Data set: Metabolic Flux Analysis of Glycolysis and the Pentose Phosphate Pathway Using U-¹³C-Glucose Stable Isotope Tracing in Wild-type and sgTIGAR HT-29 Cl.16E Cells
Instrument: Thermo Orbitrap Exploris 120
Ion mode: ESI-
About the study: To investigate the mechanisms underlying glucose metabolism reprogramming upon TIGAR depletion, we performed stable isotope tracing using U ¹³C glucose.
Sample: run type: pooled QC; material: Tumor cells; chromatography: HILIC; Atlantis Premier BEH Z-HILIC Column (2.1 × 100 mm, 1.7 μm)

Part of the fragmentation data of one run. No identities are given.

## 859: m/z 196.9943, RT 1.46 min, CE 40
{"peaks": [[178.984, 10000], [196.994, 2925], [154.947, 1625], [146.139, 847]]}

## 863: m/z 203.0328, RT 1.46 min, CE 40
{"peaks": [[121.029, 10000], [59.014, 4497], [201.071, 4313]]}

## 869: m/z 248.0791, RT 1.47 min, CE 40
{"peaks": [[202.079, 10000], [203.087, 7925], [201.072, 1940], [112.032, 470], [121.061, 317]]}

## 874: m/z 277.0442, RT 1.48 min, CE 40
{"peaks": [[202.079, 10000], [203.087, 8804], [201.072, 2334], [61.988, 1553], [176.930, 1439], [192.067, 1359], [194.940, 687], [93.035, 399], [109.070, 361], [73.091, 328]]}

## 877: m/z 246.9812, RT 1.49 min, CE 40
{"peaks": [[202.079, 10000], [203.087, 7871], [201.071, 2661], [59.014, 1669], [141.017, 825], [202.977, 375], [69.042, 307], [189.181, 303]]}

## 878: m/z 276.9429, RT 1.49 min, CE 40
{"peaks": [[202.079, 10000], [203.087, 7334], [201.072, 2336], [192.066, 2050], [176.930, 1453], [61.988, 1329], [194.938, 872], [91.055, 636], [192.046, 393], [70.005, 313]]}

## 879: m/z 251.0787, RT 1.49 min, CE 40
{"peaks": [[202.079, 10000], [203.087, 7603], [84.991, 2417], [201.072, 2231], [135.032, 2142], [251.079, 1329], [109.956, 346], [214.800, 318]]}

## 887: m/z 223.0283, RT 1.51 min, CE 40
{"peaks": [[202.079, 10000], [203.087, 7939], [201.072, 2529], [74.991, 1094], [150.011, 504], [59.014, 486], [149.010, 415]]}

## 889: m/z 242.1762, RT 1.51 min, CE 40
{"peaks": [[202.079, 10000], [203.086, 8882], [201.070, 2115], [242.177, 1340], [61.988, 773], [225.151, 537], [105.103, 319], [224.832, 313]]}

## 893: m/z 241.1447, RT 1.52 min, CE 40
{"peaks": [[202.079, 10000], [203.087, 8184], [201.072, 2491], [225.025, 2153], [197.155, 865], [200.905, 331]]}

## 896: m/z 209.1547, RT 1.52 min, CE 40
{"peaks": [[202.079, 10000], [203.087, 7964], [121.030, 6064], [209.155, 4678], [201.071, 2408], [120.022, 1030], [61.989, 463], [71.053, 344], [59.014, 316]]}

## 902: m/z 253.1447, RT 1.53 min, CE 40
{"peaks": [[202.079, 10000], [203.087, 7485], [209.154, 2330], [201.072, 2142], [117.160, 305], [87.876, 297]]}

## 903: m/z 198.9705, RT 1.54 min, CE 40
{"peaks": [[84.939, 10000], [168.960, 7876], [198.972, 3886], [142.981, 3320], [99.926, 3204], [194.248, 2989]]}

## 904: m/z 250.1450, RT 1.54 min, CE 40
{"peaks": [[202.079, 10000], [203.087, 8110], [250.146, 4170], [201.072, 2423], [61.989, 626], [147.099, 328]]}

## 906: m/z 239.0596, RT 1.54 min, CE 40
{"peaks": [[223.028, 10000], [202.079, 5605], [203.087, 4495], [201.071, 1133], [91.022, 728], [93.002, 672], [149.010, 600], [74.991, 490], [59.014, 472], [221.030, 456], [61.988, 428], [94.981, 417], [223.057, 347], [202.103, 312]]}

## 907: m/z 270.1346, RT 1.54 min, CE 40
{"peaks": [[202.079, 10000], [203.087, 7627], [201.071, 1874], [270.135, 811], [139.077, 314], [202.980, 279], [126.980, 275], [105.010, 256]]}

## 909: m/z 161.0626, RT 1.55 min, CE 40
{"peaks": [[116.929, 10000], [113.042, 4617], [161.063, 2192], [142.925, 1674], [118.016, 1461], [145.027, 1139], [66.010, 1032], [85.029, 743], [131.052, 576], [117.928, 472], [118.928, 460]]}

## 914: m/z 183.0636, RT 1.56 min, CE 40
{"peaks": [[101.061, 10000], [59.014, 3147], [139.077, 1405], [183.065, 669]]}

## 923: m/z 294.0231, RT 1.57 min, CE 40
{"peaks": [[202.079, 10000], [203.087, 8281], [61.989, 1522], [201.072, 1481], [120.860, 384]]}

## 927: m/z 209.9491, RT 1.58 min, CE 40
{"peaks": [[61.988, 10000], [209.949, 3667]]}

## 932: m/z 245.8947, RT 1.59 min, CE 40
{"peaks": [[61.988, 10000], [199.902, 2257], [245.895, 1683], [202.079, 460], [203.087, 300], [153.909, 298]]}

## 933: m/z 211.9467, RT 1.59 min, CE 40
{"peaks": [[61.988, 10000], [211.947, 3428], [202.079, 679], [203.087, 444], [63.993, 398]]}

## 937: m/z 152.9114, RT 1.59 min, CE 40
{"peaks": [[106.919, 10000], [61.989, 618]]}

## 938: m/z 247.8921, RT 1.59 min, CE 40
{"peaks": [[61.988, 10000], [201.899, 2052], [247.893, 1967], [202.079, 1555], [203.086, 1266], [63.993, 480], [201.072, 409], [155.907, 214]]}

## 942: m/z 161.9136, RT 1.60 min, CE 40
{"peaks": [[115.921, 10000], [161.914, 1984], [61.988, 276]]}

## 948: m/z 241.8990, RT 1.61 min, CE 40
{"peaks": [[103.920, 10000], [202.079, 4421], [149.913, 4146], [203.087, 3457], [213.917, 3323], [195.906, 2115], [61.989, 1490], [201.071, 844], [167.923, 253]]}

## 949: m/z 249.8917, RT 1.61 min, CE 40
{"peaks": [[61.988, 10000], [202.079, 5122], [203.087, 4485], [203.899, 1597], [249.893, 1431], [201.072, 1121], [63.993, 295], [127.070, 205], [51.896, 205]]}

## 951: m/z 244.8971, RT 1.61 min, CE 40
{"peaks": [[61.988, 10000], [199.902, 2227], [202.079, 660], [203.087, 562], [153.909, 254], [121.919, 215]]}

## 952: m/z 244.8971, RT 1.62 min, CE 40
{"peaks": [[61.988, 10000], [202.079, 5371], [203.087, 3899], [200.906, 3135], [106.919, 1361], [201.071, 1357], [198.904, 786], [62.986, 718], [108.923, 677], [154.916, 559], [63.993, 511], [152.912, 479], [199.902, 387], [200.880, 261]]}

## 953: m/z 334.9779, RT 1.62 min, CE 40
{"peaks": [[61.988, 10000], [207.915, 4966], [202.079, 3906], [115.929, 3799], [203.087, 2747], [334.978, 1865], [201.072, 803], [225.990, 287], [84.947, 266], [207.890, 253], [209.155, 203]]}

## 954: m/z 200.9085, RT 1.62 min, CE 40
{"peaks": [[59.014, 10000], [106.919, 1549], [61.988, 1371], [108.923, 923], [154.916, 638], [63.993, 615], [157.037, 502]]}

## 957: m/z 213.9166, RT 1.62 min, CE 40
{"peaks": [[202.079, 10000], [203.087, 8774], [61.988, 2744], [201.072, 2272], [63.993, 972], [121.898, 371], [146.149, 342]]}

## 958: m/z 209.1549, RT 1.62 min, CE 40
{"peaks": [[61.988, 10000], [202.079, 878], [203.087, 757], [121.030, 405], [209.155, 313]]}

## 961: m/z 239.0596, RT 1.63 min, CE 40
{"peaks": [[223.028, 10000], [202.079, 5942], [203.087, 4773], [201.071, 1340], [91.022, 710], [61.989, 685], [116.928, 608], [194.906, 565], [93.002, 458], [74.991, 455], [223.057, 415], [59.014, 317], [206.997, 298], [149.010, 240]]}

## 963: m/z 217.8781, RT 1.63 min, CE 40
{"peaks": [[202.079, 10000], [171.885, 9663], [203.087, 8813], [125.893, 7773], [61.988, 5034], [201.072, 1663], [59.014, 634], [70.975, 289]]}

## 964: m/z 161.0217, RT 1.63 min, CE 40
{"peaks": [[116.929, 10000], [161.022, 4951], [66.010, 2399], [115.921, 2172], [145.027, 1985], [142.926, 1260], [118.016, 1119], [155.132, 577]]}

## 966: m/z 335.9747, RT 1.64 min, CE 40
{"peaks": [[202.079, 10000], [203.087, 8013], [61.988, 6895], [201.072, 2412], [208.912, 2369], [107.926, 2314], [137.925, 1202], [271.974, 1090], [335.978, 1077], [91.931, 1050], [207.915, 892], [162.919, 888], [115.929, 858], [132.922, 787]]}

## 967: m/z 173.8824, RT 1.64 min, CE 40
{"peaks": [[127.889, 10000], [61.988, 7432], [173.882, 1460], [101.891, 676]]}

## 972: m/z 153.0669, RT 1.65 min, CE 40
{"peaks": [[106.918, 10000], [153.067, 7207], [72.075, 6074], [73.011, 5991], [150.809, 5796]]}

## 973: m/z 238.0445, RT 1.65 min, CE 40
{"peaks": [[61.988, 10000], [202.079, 3403], [110.981, 2959], [203.087, 2744], [201.071, 655], [238.044, 359], [153.067, 241]]}

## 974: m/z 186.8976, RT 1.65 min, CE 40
{"peaks": [[61.988, 10000], [114.861, 9219], [142.349, 8408], [74.877, 8081], [50.638, 7529]]}

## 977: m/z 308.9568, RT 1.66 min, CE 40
{"peaks": [[202.079, 10000], [203.087, 8647], [201.072, 2725], [202.056, 694], [265.996, 362], [64.075, 360], [179.110, 344]]}

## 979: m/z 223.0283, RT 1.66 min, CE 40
{"peaks": [[202.079, 10000], [203.087, 6646], [201.072, 1648], [74.991, 809], [150.010, 532], [202.103, 494], [149.010, 487], [207.999, 408], [95.103, 327], [93.001, 325], [171.813, 318], [203.053, 313], [196.916, 308], [75.990, 293]]}

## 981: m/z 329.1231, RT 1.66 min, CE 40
{"peaks": [[202.079, 10000], [203.087, 9077], [153.066, 3293], [201.072, 3003], [202.059, 2842], [74.996, 1700], [59.014, 599], [329.123, 564], [246.981, 402], [141.016, 389], [171.138, 295]]}

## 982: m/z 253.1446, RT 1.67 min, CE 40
{"peaks": [[202.079, 10000], [203.087, 8149], [201.072, 2344], [209.155, 1866], [109.934, 411], [89.911, 337], [51.065, 291], [63.905, 279]]}

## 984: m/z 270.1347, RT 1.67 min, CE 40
{"peaks": [[202.079, 10000], [203.087, 6909], [201.072, 2412], [202.978, 440], [270.134, 369], [128.168, 291], [202.057, 224]]}

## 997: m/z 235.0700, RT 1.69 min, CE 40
{"peaks": [[202.079, 10000], [59.014, 9741], [203.087, 7246], [201.073, 1919], [154.071, 830], [191.984, 540], [61.989, 430], [192.116, 381], [66.912, 308], [132.971, 302]]}

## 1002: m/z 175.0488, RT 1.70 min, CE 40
{"peaks": [[156.945, 10000], [93.513, 5293], [140.598, 4910], [59.014, 4727], [59.594, 4495]]}

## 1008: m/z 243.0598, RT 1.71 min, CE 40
{"peaks": [[202.079, 10000], [203.087, 5977], [61.988, 2291], [201.072, 1887], [158.083, 980], [243.058, 424], [93.953, 379], [62.962, 377]]}

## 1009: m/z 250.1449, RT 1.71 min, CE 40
{"peaks": [[202.079, 10000], [203.087, 8569], [250.145, 4680], [201.072, 2235], [161.033, 434], [201.093, 342]]}

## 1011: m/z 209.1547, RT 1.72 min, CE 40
{"peaks": [[202.079, 10000], [203.087, 8687], [209.155, 5449], [201.071, 2340], [121.030, 1602], [105.076, 439], [182.942, 418]]}

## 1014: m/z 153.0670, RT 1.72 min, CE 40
{"peaks": [[89.752, 10000], [57.384, 9937], [52.512, 9346]]}

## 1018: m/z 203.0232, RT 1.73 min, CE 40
{"peaks": [[59.014, 10000], [201.071, 6882], [51.962, 1098], [61.989, 991], [132.982, 894]]}

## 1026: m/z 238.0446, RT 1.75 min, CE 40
{"peaks": [[202.079, 10000], [61.988, 8564], [203.087, 7847], [201.071, 2316], [110.981, 1998], [195.982, 707], [59.014, 519], [162.851, 310], [123.938, 301], [238.044, 260]]}

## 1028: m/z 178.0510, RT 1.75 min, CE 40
{"peaks": [[134.061, 10000], [178.052, 6978], [89.263, 2053]]}

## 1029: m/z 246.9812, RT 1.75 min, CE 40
{"peaks": [[202.079, 10000], [203.087, 7173], [201.072, 1844], [59.014, 1007], [141.017, 461], [245.123, 276]]}

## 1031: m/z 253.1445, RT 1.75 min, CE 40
{"peaks": [[202.079, 10000], [203.087, 7759], [201.072, 2412], [209.155, 1328]]}

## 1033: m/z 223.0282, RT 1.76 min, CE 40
{"peaks": [[202.079, 10000], [203.087, 8022], [201.072, 2045], [74.991, 876], [150.012, 364], [149.010, 346], [75.991, 344], [93.002, 341], [219.082, 322], [207.997, 309], [75.104, 305]]}

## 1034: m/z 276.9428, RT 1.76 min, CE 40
{"peaks": [[202.079, 10000], [203.087, 8623], [201.072, 2222], [176.929, 1205], [194.940, 609], [207.855, 367], [166.002, 330], [57.962, 295]]}

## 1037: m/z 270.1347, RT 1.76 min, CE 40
{"peaks": [[202.079, 10000], [203.087, 9434], [201.071, 2264], [270.134, 661], [202.103, 481], [188.093, 453], [202.978, 406], [138.067, 404], [160.046, 330], [119.111, 302]]}

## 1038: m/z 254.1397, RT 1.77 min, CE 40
{"peaks": [[202.079, 10000], [203.087, 8882], [201.072, 2249], [180.067, 1030], [167.071, 516], [210.159, 478], [254.141, 401]]}

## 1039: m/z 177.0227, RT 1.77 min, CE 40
{"peaks": [[75.009, 10000], [177.021, 6567], [129.090, 5938]]}

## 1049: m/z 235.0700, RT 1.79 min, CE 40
{"peaks": [[59.014, 10000], [202.079, 8350], [203.087, 6499], [201.072, 1465], [131.973, 574], [175.962, 441], [92.979, 265], [127.026, 213]]}

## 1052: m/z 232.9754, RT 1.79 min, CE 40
{"peaks": [[202.079, 10000], [203.087, 6973], [59.014, 4023], [201.071, 2301], [214.914, 1562], [202.056, 723], [188.987, 376], [81.005, 321]]}

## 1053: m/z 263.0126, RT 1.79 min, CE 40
{"peaks": [[202.079, 10000], [203.087, 8804], [61.988, 2260], [201.071, 2245], [59.014, 2242], [141.018, 893], [178.050, 656], [229.199, 431], [93.867, 388], [76.072, 382]]}

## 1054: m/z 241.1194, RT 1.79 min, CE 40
{"peaks": [[202.079, 10000], [203.087, 7769], [201.072, 1981], [225.026, 1707], [241.119, 1615], [197.129, 1192], [61.988, 582], [197.154, 535], [59.014, 493], [54.063, 372]]}

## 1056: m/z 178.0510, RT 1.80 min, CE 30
{"peaks": [[161.046, 10000], [87.009, 9727], [117.019, 4680], [96.969, 4028], [50.014, 3601], [127.047, 3508]]}

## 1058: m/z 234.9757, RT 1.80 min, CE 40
{"peaks": [[202.079, 10000], [203.087, 7505], [59.014, 5581], [194.982, 2487], [201.072, 2103], [116.929, 1548], [133.968, 575], [152.031, 447], [67.993, 407], [137.059, 359], [116.102, 359], [95.860, 357]]}

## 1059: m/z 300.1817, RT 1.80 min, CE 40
{"peaks": [[202.079, 10000], [203.087, 7715], [201.072, 2019], [99.009, 1517], [154.848, 337]]}

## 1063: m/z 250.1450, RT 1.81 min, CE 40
{"peaks": [[202.079, 10000], [203.087, 7993], [250.145, 3660], [201.071, 1902], [61.989, 666], [90.872, 451], [113.013, 393], [64.918, 377], [59.983, 368], [68.078, 338], [89.988, 334]]}

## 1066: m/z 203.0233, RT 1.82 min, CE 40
{"peaks": [[59.014, 10000], [201.071, 3772], [203.024, 1111], [61.989, 1018], [52.922, 721], [52.010, 670], [85.893, 605]]}

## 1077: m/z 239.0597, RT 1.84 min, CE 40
{"peaks": [[223.028, 10000], [202.079, 5195], [203.087, 3743], [91.022, 994], [201.071, 919], [74.991, 791], [59.014, 624], [61.989, 402], [149.009, 389], [116.929, 352], [223.057, 237], [93.002, 234], [206.997, 215]]}

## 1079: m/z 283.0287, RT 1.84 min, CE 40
{"peaks": [[202.079, 10000], [203.087, 7709], [201.072, 2204], [59.014, 1188], [201.025, 1104], [78.959, 556], [176.862, 477], [197.160, 310]]}

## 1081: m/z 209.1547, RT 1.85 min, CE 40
{"peaks": [[202.079, 10000], [203.087, 7466], [209.154, 3555], [201.071, 2461], [121.030, 1670], [151.026, 420]]}

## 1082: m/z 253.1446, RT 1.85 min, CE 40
{"peaks": [[202.079, 10000], [203.087, 7012], [201.071, 2627], [209.154, 2476], [69.936, 344], [50.926, 332]]}

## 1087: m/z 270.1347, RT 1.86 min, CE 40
{"peaks": [[202.079, 10000], [203.087, 7979], [201.072, 1884], [270.135, 513], [193.113, 395], [204.954, 374], [193.135, 370]]}

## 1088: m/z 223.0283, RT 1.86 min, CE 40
{"peaks": [[202.079, 10000], [203.087, 6729], [201.072, 2092], [74.991, 798], [75.990, 456], [207.997, 440], [136.150, 385], [50.024, 368]]}

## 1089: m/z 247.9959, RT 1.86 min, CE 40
{"peaks": [[202.079, 10000], [136.008, 8940], [203.088, 7231], [163.019, 3799], [201.072, 2603], [80.965, 1624], [61.988, 926], [79.957, 659], [220.986, 546], [180.069, 352]]}

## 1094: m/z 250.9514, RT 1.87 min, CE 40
{"peaks": [[202.079, 10000], [203.087, 7842], [84.991, 1923], [201.071, 1906], [150.019, 1154], [250.952, 1088], [232.940, 958], [109.934, 897], [51.060, 331], [116.081, 323]]}

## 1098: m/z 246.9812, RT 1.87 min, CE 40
{"peaks": [[202.079, 10000], [203.087, 8696], [201.071, 2505], [59.014, 1221], [141.018, 538]]}

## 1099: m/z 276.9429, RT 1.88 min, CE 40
{"peaks": [[202.079, 10000], [203.087, 7544], [201.072, 1749], [176.930, 1125], [194.940, 856], [207.095, 351], [242.188, 338]]}

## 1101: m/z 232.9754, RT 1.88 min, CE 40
{"peaks": [[202.079, 10000], [203.087, 8535], [59.014, 4592], [201.071, 2559], [214.915, 1324], [232.977, 372], [133.066, 337], [122.121, 310]]}

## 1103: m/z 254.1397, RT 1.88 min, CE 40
{"peaks": [[202.079, 10000], [203.087, 7471], [201.072, 2035], [180.067, 1013], [254.140, 677], [203.052, 433], [210.159, 396], [125.040, 370], [52.059, 312]]}

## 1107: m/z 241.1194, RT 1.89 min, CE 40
{"peaks": [[202.079, 10000], [203.086, 8096], [201.071, 2101], [225.026, 1403], [197.130, 984], [59.014, 691], [241.118, 615], [197.153, 508], [82.030, 367], [130.087, 310]]}

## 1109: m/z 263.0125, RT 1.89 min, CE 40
{"peaks": [[202.079, 10000], [203.086, 8237], [201.072, 2445], [59.014, 1721], [141.017, 421], [82.059, 340], [94.882, 338], [244.788, 307]]}

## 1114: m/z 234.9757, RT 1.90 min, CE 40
{"peaks": [[202.079, 10000], [59.014, 8931], [203.087, 7930], [194.981, 2452], [201.071, 2306], [116.929, 904], [133.967, 345], [60.017, 293]]}

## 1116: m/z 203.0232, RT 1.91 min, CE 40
{"peaks": [[59.014, 10000], [201.071, 4411], [203.025, 1353], [54.894, 573]]}

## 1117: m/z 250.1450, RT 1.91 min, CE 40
{"peaks": [[202.079, 10000], [203.087, 7500], [250.146, 2876], [201.071, 2729], [61.989, 479], [154.016, 308], [190.769, 304], [116.078, 289]]}

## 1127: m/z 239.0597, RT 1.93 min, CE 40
{"peaks": [[223.028, 10000], [202.079, 7529], [203.087, 5771], [201.072, 1865], [59.014, 1036], [74.991, 1027], [91.022, 840], [116.929, 695], [61.989, 500], [194.907, 486], [149.011, 379], [93.001, 360], [196.980, 333], [147.110, 245]]}

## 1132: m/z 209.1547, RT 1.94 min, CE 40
{"peaks": [[202.079, 10000], [203.087, 7588], [209.155, 3450], [201.072, 2754], [121.030, 1450], [202.978, 433], [201.029, 369]]}

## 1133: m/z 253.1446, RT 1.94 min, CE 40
{"peaks": [[202.079, 10000], [203.087, 7974], [201.071, 2236], [209.155, 1566], [63.086, 327]]}
